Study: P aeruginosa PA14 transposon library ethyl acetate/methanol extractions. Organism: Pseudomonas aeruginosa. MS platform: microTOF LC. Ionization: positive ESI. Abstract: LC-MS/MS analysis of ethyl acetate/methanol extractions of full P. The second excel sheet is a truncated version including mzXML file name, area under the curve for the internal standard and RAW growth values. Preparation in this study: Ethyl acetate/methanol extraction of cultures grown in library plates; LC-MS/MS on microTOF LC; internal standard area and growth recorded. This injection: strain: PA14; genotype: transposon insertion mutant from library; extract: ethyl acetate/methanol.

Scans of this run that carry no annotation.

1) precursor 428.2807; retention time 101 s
masses <- c(71.0754, 130.0519, 147.0805, 227.1020, 233.0655, 244.1347, 245.1241, 252.0757, 314.1803, 318.6591)
heights <- c(6, 10, 32, 10, 6, 100, 9, 8, 8, 7)

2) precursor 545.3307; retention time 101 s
masses <- c(70.0688, 119.0860, 153.1057, 186.0885, 203.1037, 215.1437, 230.1169, 231.1261, 253.0989, 331.1601)
heights <- c(10, 12, 12, 9, 12, 100, 62, 17, 11, 15)

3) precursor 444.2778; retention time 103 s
masses <- c(70.0688, 86.0980, 130.0530, 147.0803, 173.1324, 213.0940, 227.1036, 230.1107, 244.1329, 245.1375)
heights <- c(10, 11, 9, 25, 30, 5, 14, 12, 100, 6)

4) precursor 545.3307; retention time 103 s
masses <- c(119.0883, 195.0848, 202.1209, 215.1416, 216.1497, 230.1173, 252.0963, 298.1815, 316.1902, 331.1643)
heights <- c(9, 9, 9, 100, 9, 74, 10, 9, 22, 33)

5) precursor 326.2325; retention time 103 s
masses <- c(53.0291, 70.0688, 94.0525, 116.0726, 148.0454, 153.0980, 211.1425, 213.1263, 214.1319, 322.1852)
heights <- c(9, 24, 9, 34, 9, 9, 11, 100, 33, 10)

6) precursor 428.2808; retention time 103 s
masses <- c(86.0995, 130.0560, 147.0811, 157.1352, 211.0656, 217.1233, 227.1051, 244.1334, 245.1363, 347.0761)
heights <- c(7, 7, 16, 14, 4, 6, 20, 100, 5, 5)

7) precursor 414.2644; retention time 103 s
masses <- c(70.0672, 116.0744, 130.0531, 147.0810, 171.1543, 213.1243, 227.1051, 244.1315, 245.1343, 293.1018)
heights <- c(14, 17, 29, 46, 11, 50, 20, 100, 13, 12)

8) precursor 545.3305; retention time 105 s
masses <- c(119.0868, 195.0883, 213.0935, 215.1429, 216.1445, 230.1172, 231.1212, 316.1896, 317.1920, 331.1647)
heights <- c(21, 12, 12, 100, 20, 89, 13, 28, 12, 24)

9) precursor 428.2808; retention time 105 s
masses <- c(70.0688, 130.0512, 142.0576, 147.0771, 157.1423, 201.1352, 217.1183, 227.1062, 244.1316, 245.1359)
heights <- c(17, 8, 4, 36, 10, 5, 6, 19, 100, 6)

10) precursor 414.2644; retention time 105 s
masses <- c(115.0898, 130.0603, 143.1232, 144.1201, 147.0802, 213.1263, 214.1231, 227.1058, 244.1353, 245.1412)
heights <- c(7, 5, 6, 7, 31, 34, 13, 18, 100, 8)

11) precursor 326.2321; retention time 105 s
masses <- c(70.0672, 86.0972, 116.0763, 146.0279, 183.1563, 213.1272, 214.1325, 229.1598, 317.1362, 320.7563)
heights <- c(13, 12, 27, 11, 17, 100, 32, 8, 8, 9)

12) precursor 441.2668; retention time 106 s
masses <- c(169.1388, 197.1300, 198.1390, 213.1183, 227.1041, 229.1226, 231.1061, 244.1332, 313.9965, 326.1762)
heights <- c(100, 69, 17, 28, 59, 29, 25, 36, 18, 32)
